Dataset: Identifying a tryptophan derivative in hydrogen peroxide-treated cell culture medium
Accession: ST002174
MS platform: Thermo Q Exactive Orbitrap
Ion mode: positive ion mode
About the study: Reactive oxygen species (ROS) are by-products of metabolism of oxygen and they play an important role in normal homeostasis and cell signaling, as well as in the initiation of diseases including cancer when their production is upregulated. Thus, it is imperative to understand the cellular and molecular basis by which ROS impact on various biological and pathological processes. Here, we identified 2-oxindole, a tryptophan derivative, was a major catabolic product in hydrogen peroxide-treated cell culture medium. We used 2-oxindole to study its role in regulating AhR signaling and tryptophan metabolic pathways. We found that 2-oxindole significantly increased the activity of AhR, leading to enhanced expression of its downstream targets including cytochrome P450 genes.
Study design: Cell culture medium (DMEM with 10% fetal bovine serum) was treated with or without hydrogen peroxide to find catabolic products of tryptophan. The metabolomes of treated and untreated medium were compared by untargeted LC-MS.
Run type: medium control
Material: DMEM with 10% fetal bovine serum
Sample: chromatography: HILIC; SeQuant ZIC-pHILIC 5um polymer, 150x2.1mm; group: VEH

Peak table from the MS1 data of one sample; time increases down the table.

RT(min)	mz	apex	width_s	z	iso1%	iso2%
13.14	407.0149	7.0e4	14	-	-	-
13.14	590.0469	5.5e4	12	-	-	-
13.14	285.0921	5.3e4	15	-	-	-
13.14	589.0430	4.6e4	17	-	-	-
13.14	311.1000	4.6e4	14	-	-	-
13.14	424.0415	4.4e4	12	-	-	-
13.14	290.0748	4.2e4	8	-	-	-
13.14	614.0351	4.1e4	18	-	-	-
13.14	591.0501	4.1e4	17	-	-	-
13.14	307.0252	4.1e4	14	-	-	-
13.14	105.0427	4.0e4	35	-	-	-
13.14	236.0721	3.9e4	99	-	-	-
13.14	300.0357	3.5e4	21	-	-	-
13.14	262.1387	3.3e4	11	-	-	-
13.14	276.0736	3.0e4	15	-	-	-
13.14	264.0464	2.8e4	11	-	-	-
13.14	97.0289	2.7e4	15	-	-	-
13.16	260.0433	1.1e5	18	-	-	-
13.16	301.0696	8.6e4	18	1	19	-
13.16	203.1052	4.8e4	17	-	-	-
13.16	203.0008	4.3e4	11	-	-	-
13.16	234.1440	3.6e4	14	-	-	-
13.16	279.1646	2.9e4	14	-	-	-
13.16	156.1126	2.7e4	21	-	-	-
13.19	446.1265	3.8e4	11	-	-	-
13.21	383.1148	3.2e5	14	1	10	-
13.21	193.0726	7.0e4	12	-	-	-
13.21	139.0501	6.4e4	131	-	-	-
13.21	323.0104	4.7e4	15	-	-	-
13.21	192.0693	3.2e4	15	-	-	-
13.21	144.1019	2.9e4	40	-	-	-
13.21	299.1091	2.7e4	30	-	-	-
13.23	195.0793	2.7e5	12	-	-	-
13.23	191.0659	1.1e5	12	-	-	-
13.23	259.0093	3.4e4	22	-	-	-
13.23	293.1356	3.4e4	14	-	-	-
13.23	301.0158	2.9e4	15	-	-	-
13.23	194.0758	2.9e4	14	-	-	-
13.23	261.1201	2.8e4	42	-	-	-
13.26	295.1425	1.0e5	14	-	-	-
